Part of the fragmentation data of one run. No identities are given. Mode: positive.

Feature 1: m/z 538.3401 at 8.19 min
> 30 % | 538.3394
≤ 10 % | 200.9516, 309.2790, 310.2816

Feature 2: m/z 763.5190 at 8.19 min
> 30 % | 763.5179

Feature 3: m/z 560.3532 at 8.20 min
> 30 % | 560.3532
≤ 10 % | 158.9626, 218.9179, 226.9515, 309.2789, 558.4333

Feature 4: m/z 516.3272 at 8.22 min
> 30 % | 516.3270
≤ 10 % | 309.2790, 310.2812

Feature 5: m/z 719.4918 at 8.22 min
> 30 % | 719.4918

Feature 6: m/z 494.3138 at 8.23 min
> 30 % | 494.3140
≤ 10 % | 133.0908, 226.9502, 309.2801, 310.2816

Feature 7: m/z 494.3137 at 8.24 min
> 30 % | 494.3132
≤ 10 % | 133.0827, 158.9619, 200.9494, 309.2785

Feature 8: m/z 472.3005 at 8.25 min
> 30 % | 472.3011
≤ 10 % | 200.9521, 309.2771, 310.2824

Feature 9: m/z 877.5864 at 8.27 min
> 30 % | 877.5859
≤ 10 % | 309.2788, 310.2818

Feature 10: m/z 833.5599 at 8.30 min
> 30 % | 833.5604
≤ 10 % | 310.2814

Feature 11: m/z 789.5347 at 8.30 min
> 30 % | 789.5337

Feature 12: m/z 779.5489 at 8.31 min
> 30 % | 779.5497
≤ 10 % | 133.0865, 200.9537, 309.2792, 775.5126, 776.5132

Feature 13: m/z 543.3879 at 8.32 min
> 30 % | 543.3860
10–30 % | 200.9542
≤ 10 % | 158.9641, 226.9505, 311.2882, 541.5292

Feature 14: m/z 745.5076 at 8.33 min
> 30 % | 745.5079
≤ 10 % | 200.9532

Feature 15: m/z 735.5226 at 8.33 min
> 30 % | 735.5240
≤ 10 % | 200.9518, 309.2797

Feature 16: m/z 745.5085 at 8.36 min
> 30 % | 745.5077
≤ 10 % | 64.9786, 158.9631, 200.9529, 216.9214, 226.9524, 336.9257, 404.9109, 743.4753, 743.9661

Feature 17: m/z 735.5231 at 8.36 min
> 30 % | 735.5247
≤ 10 % | 158.9653, 177.1126, 200.9528, 208.8973, 216.9223, 218.9181, 226.9497, 309.2761, 326.9000, 732.4922, 733.4921

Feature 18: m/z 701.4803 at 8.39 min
> 30 % | 701.4821
10–30 % | 226.9515
≤ 10 % | 90.9769, 307.2656, 336.9280, 362.9231, 430.9235, 644.0245, 699.4531, 699.9435

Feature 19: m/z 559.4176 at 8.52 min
> 30 % | 559.4164
10–30 % | 226.9514
≤ 10 % | 90.9767, 158.9638, 200.9545, 216.9207

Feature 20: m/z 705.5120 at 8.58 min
> 30 % | 705.5120
10–30 % | 226.9507
≤ 10 % | 90.9765, 158.9650, 200.9509, 232.9128, 310.9271, 430.9139, 703.4522

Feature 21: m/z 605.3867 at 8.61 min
> 30 % | 200.9515, 605.3862
≤ 10 % | 90.9759, 158.9632, 216.9185, 311.2936

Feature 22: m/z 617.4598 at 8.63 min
> 30 % | 540.0060, 617.4622
10–30 % | 393.9724, 455.9891, 477.9896, 558.0208, 583.8733
≤ 10 % | 216.9243, 331.9518, 351.9637, 413.9743, 415.9746, 476.0009, 583.3747

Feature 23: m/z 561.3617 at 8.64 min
> 30 % | 561.3611
≤ 10 % | 158.9647, 226.9527, 311.2950, 312.3011, 559.1309, 559.3703, 559.4150, 559.5189

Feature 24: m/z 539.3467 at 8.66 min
> 30 % | 539.3483
10–30 % | 200.9507
≤ 10 % | 64.9774, 184.8906, 282.2784, 283.2596, 311.2953, 312.2976

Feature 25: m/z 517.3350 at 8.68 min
> 30 % | 517.3339
≤ 10 % | 311.2949, 515.3918

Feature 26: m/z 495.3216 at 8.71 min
> 30 % | 495.3219
10–30 % | 90.9761, 158.9645, 184.8894, 226.9522
≤ 10 % | 242.8499, 311.2936

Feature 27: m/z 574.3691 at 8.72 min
> 30 % | 574.3693
≤ 10 % | 128.9565, 184.8880, 200.9531, 242.8448

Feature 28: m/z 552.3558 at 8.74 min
> 30 % | 552.3549
10–30 % | 550.6255
≤ 10 % | 216.9207, 337.3172

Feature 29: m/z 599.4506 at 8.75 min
> 30 % | 599.4493
10–30 % | 200.9522
≤ 10 % | 158.9628, 190.9241, 218.9200, 311.2934, 326.8980, 530.3494, 596.6077, 597.3627, 597.5952, 597.7192

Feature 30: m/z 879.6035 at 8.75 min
> 30 % | 879.6024
≤ 10 % | 158.9636, 200.9529, 226.9511, 311.2962, 336.9281, 404.9090, 472.8983, 877.5874

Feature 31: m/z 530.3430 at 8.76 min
> 30 % | 530.3424
10–30 % | 200.9508
≤ 10 % | 90.9766, 158.9623, 190.9236

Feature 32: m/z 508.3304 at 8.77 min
> 30 % | 508.3281
≤ 10 % | 184.8867, 337.3111, 505.3347

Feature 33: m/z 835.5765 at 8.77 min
> 30 % | 835.5784
≤ 10 % | 158.9644, 200.9548, 216.9216, 226.9522, 294.9396, 362.9288, 430.9178, 832.5449, 833.5536

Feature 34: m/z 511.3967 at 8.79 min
> 30 % | 511.3977
10–30 % | 508.3265
≤ 10 % | 184.8875, 256.2644, 283.2660, 508.8332

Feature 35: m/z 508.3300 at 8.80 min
> 30 % | 158.9662, 283.2730, 508.3247

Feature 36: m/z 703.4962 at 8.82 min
> 30 % | 703.4976
≤ 10 % | 90.9757, 158.9644, 200.9521, 226.9504, 294.8606, 362.9246, 680.7548, 699.9796, 700.4655, 701.4809

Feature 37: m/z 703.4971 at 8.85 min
> 30 % | 226.9500, 703.4954
10–30 % | 158.9646
≤ 10 % | 90.9773, 200.9523, 232.9140, 294.8650, 362.9305, 644.0135, 701.5180

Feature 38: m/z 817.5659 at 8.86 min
> 30 % | 817.5647
≤ 10 % | 158.9640, 200.9521, 216.9224, 226.9505, 352.8974, 404.9046, 410.8573, 793.8361, 815.5352

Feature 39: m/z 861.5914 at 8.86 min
> 30 % | 861.5896
10–30 % | 158.9646, 226.9515
≤ 10 % | 90.9782, 200.9495, 216.9221, 320.8638, 420.8923

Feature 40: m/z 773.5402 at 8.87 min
> 30 % | 773.5394
≤ 10 % | 90.9767, 140.0676, 200.9517, 226.9522, 362.9253, 368.8828, 771.5457

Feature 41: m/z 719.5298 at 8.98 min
> 30 % | 719.5283
≤ 10 % | 158.9654, 174.9501, 200.9525, 216.9204, 233.0748, 242.9393, 252.8754, 310.9264, 320.8656, 378.9174, 686.9579, 717.4420, 717.4836

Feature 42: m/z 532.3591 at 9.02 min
> 30 % | 532.3594
10–30 % | 200.9507
≤ 10 % | 90.9766, 190.9200, 226.9505, 530.3408

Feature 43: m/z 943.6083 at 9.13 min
> 30 % | 226.9509, 943.6061
10–30 % | 158.9638, 200.9510
≤ 10 % | 216.9208, 336.9228, 400.9171, 404.9173, 877.5699

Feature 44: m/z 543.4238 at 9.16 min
> 30 % | 200.9521, 543.4216
≤ 10 % | 64.9795, 90.9747, 158.9655, 184.8885, 216.9230, 226.8731, 226.9476, 256.2670, 284.2937, 294.8634, 311.2949, 320.8638

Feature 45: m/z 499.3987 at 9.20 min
> 30 % | 158.9650, 226.9509, 499.3976
10–30 % | 90.9769, 184.8900, 252.8743
≤ 10 % | 227.9590, 320.8647, 497.3108

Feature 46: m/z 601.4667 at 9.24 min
> 30 % | 601.4665
10–30 % | 200.9520
≤ 10 % | 90.9768, 128.9491, 158.9659, 190.9258, 226.9473, 284.8087, 326.8933, 336.9325, 598.4015

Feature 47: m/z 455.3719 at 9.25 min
> 30 % | 184.8903, 455.3734

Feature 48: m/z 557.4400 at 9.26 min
> 30 % | 557.4386
10–30 % | 158.9646, 216.9237, 226.9507
≤ 10 % | 80.9486, 90.9768, 200.9542, 284.8136, 294.8691, 554.3719

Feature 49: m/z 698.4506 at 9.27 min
> 30 % | 226.9515, 698.4493
10–30 % | 158.9656, 200.9497, 294.8672
≤ 10 % | 90.9752, 218.9210, 242.9371, 326.9036, 362.9240

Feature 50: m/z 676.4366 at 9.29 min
> 30 % | 200.9520, 336.9264, 676.4383
10–30 % | 226.9511
≤ 10 % | 90.9798, 140.0649, 158.9644, 216.9260, 252.8756, 404.9166, 673.4545

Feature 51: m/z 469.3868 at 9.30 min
> 30 % | 469.3879
≤ 10 % | 184.8861, 200.9534

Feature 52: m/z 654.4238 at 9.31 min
> 30 % | 654.4241
≤ 10 % | 174.9522, 184.8906, 190.9246, 200.9483, 226.9520, 227.1988, 242.9404, 252.8782, 310.9297

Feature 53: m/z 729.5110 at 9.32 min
> 30 % | 729.5118
10–30 % | 226.9513, 252.8780, 320.8648, 388.8529
≤ 10 % | 90.9769, 158.9636, 184.8888, 200.9529, 216.9270, 456.8364, 685.4415, 727.4782, 727.9671

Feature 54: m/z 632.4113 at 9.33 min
> 30 % | 632.4106
10–30 % | 226.9512
≤ 10 % | 90.9775, 158.9636, 200.9520, 216.9247, 226.8761, 227.2005, 227.8784, 227.9551, 228.2019, 294.8645, 294.9393, 362.8518

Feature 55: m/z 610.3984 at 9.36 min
> 30 % | 610.3965
10–30 % | 200.9525
≤ 10 % | 64.9793, 158.9642, 201.9550, 216.9185, 226.9488, 227.2023, 336.9243

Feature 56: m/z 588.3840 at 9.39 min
> 30 % | 588.3835
≤ 10 % | 184.8886, 200.9525, 216.9232, 227.2013, 228.2034, 252.8775, 320.8632, 568.0281

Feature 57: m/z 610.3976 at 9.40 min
> 30 % | 200.9515
10–30 % | 336.9258, 610.3947
≤ 10 % | 64.9766, 90.9773, 158.9629, 201.9562, 226.8730, 226.9519, 342.7766

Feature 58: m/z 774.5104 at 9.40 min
> 30 % | 200.9516, 226.9508, 774.5114
10–30 % | 158.9627, 174.9541, 216.9215, 336.9244, 430.9149, 625.3835, 625.8857, 771.5218, 772.0020
≤ 10 % | 362.9308, 368.8842

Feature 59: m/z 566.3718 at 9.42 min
> 30 % | 566.3708
≤ 10 % | 90.9766, 158.9642, 184.8898, 226.9517, 227.1987, 294.8646

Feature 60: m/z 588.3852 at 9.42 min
> 30 % | 588.3839
≤ 10 % | 158.9645, 184.8861, 190.9220, 200.9497, 216.9226, 226.9487, 227.2040, 250.8776, 252.8771, 320.8603

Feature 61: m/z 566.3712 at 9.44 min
> 30 % | 566.3703
10–30 % | 158.9644, 226.9511
≤ 10 % | 90.9770, 184.8885, 226.8772, 227.2018, 252.8759, 282.2820, 294.9377, 310.3153, 564.6176

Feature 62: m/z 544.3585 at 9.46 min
> 30 % | 544.3579
≤ 10 % | 158.9625, 184.8879, 200.9531, 226.8758, 226.9513, 227.1991, 252.8748, 294.8620, 320.8616

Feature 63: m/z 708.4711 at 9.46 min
> 30 % | 200.9517, 226.9518, 708.4681
10–30 % | 90.9766, 158.9625, 174.9520, 232.9112, 336.9277, 378.9125, 559.3411
≤ 10 % | 64.9785, 368.8797, 404.9144, 559.8409

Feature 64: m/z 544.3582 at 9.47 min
> 30 % | 544.3575
≤ 10 % | 90.9759, 158.9647, 184.8900, 200.9526, 201.9558, 216.9231, 226.8752, 226.9535, 227.2000, 252.8765, 294.8666, 362.8531, 541.5361

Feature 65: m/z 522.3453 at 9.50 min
> 30 % | 522.3442
10–30 % | 184.8881
≤ 10 % | 64.9781, 158.9584, 200.9521, 216.9220, 227.2003, 252.8749, 253.8788

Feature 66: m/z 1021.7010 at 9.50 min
> 30 % | 1021.7017
≤ 10 % | 90.9767, 158.9633, 226.9508, 227.2013, 228.2040, 378.9160

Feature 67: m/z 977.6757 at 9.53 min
> 30 % | 977.6748
≤ 10 % | 226.9512, 227.1999

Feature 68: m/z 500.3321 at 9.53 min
> 30 % | 90.9775, 158.9636, 184.8889, 226.9511, 252.8754, 500.3316
≤ 10 % | 226.8754, 294.8725, 320.8633

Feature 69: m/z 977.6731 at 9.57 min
> 30 % | 226.9504, 977.6799
10–30 % | 90.9786, 158.9659, 200.9525, 216.9235, 362.9278, 430.9136
≤ 10 % | 336.9276, 368.8884, 436.8743, 504.8532, 582.8744, 640.8405

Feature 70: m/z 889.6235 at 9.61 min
> 30 % | 889.6232
≤ 10 % | 227.2001

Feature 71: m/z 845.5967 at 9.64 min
> 30 % | 845.5966

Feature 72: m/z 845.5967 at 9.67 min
> 30 % | 845.5961
≤ 10 % | 158.9646, 200.9523, 226.9505, 336.9284

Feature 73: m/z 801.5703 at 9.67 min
> 30 % | 801.5706
≤ 10 % | 226.9517

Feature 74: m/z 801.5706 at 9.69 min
> 30 % | 801.5702

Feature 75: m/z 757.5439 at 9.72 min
> 30 % | 757.5442
≤ 10 % | 226.9519

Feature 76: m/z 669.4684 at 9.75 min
> 30 % | 200.9524, 226.9504, 669.4659
10–30 % | 158.9632, 311.2960
≤ 10 % | 90.9763, 190.9243, 192.9236, 227.9539, 283.2693, 312.2998, 326.8950, 352.8392, 666.6461

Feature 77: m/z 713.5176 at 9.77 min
> 30 % | 713.5178

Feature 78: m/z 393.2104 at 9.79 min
> 30 % | 393.2089
≤ 10 % | 134.0963, 158.9627, 237.1096

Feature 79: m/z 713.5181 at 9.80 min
> 30 % | 713.5179
≤ 10 % | 158.9635, 174.9521, 200.9509, 216.9239, 226.9518, 310.9246, 378.9128, 513.3369

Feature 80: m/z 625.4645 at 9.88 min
> 30 % | 622.0289, 625.4643
10–30 % | 540.0060, 623.0321
≤ 10 % | 158.9626, 216.9224, 226.9506, 393.9698, 415.9674, 455.9841, 475.9931, 477.9910, 541.0114, 558.0204

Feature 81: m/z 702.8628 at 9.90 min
> 30 % | 226.9518
10–30 % | 158.9634, 362.9279
≤ 10 % | 90.9781, 200.9511, 216.9221, 227.9538, 294.8628, 294.9416, 362.8534, 430.9101, 698.9808, 699.4961, 699.9899

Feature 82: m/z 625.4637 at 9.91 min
> 30 % | 622.0290
10–30 % | 540.0068, 623.0323
≤ 10 % | 158.9635, 216.9218, 226.9507, 393.9710, 413.9775, 415.9732, 455.9890, 475.9925, 477.9930, 558.0178, 625.4686

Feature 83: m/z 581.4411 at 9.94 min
> 30 % | 581.4402
≤ 10 % | 82.9460, 90.9776, 158.9630, 174.9529, 184.8886, 206.8943, 226.9520, 242.8472, 252.8777, 310.8367, 320.8691, 579.3527, 579.6653

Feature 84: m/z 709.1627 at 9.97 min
> 30 % | 200.9514, 709.1637
10–30 % | 158.9631, 226.9517, 336.9265, 707.1719
≤ 10 % | 174.9526, 216.9210, 218.9181, 242.8475, 368.8856, 378.9213, 437.2031, 707.4541

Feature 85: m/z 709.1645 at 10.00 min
> 30 % | 200.9514, 226.9512, 709.1687
10–30 % | 158.9630, 232.9098, 336.9217, 368.8870, 707.1655, 707.4661
≤ 10 % | 174.9548, 310.9260, 337.9320, 404.9209, 446.9026

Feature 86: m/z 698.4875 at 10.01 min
> 30 % | 226.9513
10–30 % | 158.9630, 200.9512, 362.9238, 698.4869
≤ 10 % | 90.9774, 216.9250, 218.9177, 227.9515, 294.8668, 294.9424, 362.8546, 430.8323, 696.4505

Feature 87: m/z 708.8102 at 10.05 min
> 30 % | 200.9520
10–30 % | 158.9646, 174.9492, 216.9202, 226.9503, 336.9267, 404.9080, 707.1628
≤ 10 % | 90.9780, 162.9947, 232.9068, 368.8910, 437.1889, 472.8914

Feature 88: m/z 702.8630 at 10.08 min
> 30 % | 226.9523
10–30 % | 158.9633, 200.9522, 362.9262
≤ 10 % | 90.9775, 216.9224, 227.9565, 294.8642, 294.9362, 336.9262, 362.8502, 368.8808, 430.9130

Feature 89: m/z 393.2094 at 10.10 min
> 30 % | 393.2090
10–30 % | 90.9770
≤ 10 % | 158.9620, 226.9488

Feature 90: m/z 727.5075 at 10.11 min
> 30 % | 226.9512, 727.5068
10–30 % | 90.9787, 158.9637, 200.9534, 216.9215, 218.9186, 320.8650, 685.4379
≤ 10 % | 184.8894, 252.8748, 352.9022, 420.8900, 686.4405

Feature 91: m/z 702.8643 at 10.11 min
> 30 % | 226.9518
10–30 % | 90.9768, 158.9633, 200.9526, 362.9263
≤ 10 % | 216.9238, 227.9546, 228.9595, 294.9385, 310.9298, 336.9258, 368.8824, 430.9069, 699.4830

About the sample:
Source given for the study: Marine Sediment
Instrument: impact
This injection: method: C18 RP-UHPLC, positive mode, Bruker maXis Impact; material: marine reef sediment; extract: 50% methanol
Dataset: SEED Sediment Samples Dec 2018
Tags: Marine Sediment, Reef, Soil
Accession: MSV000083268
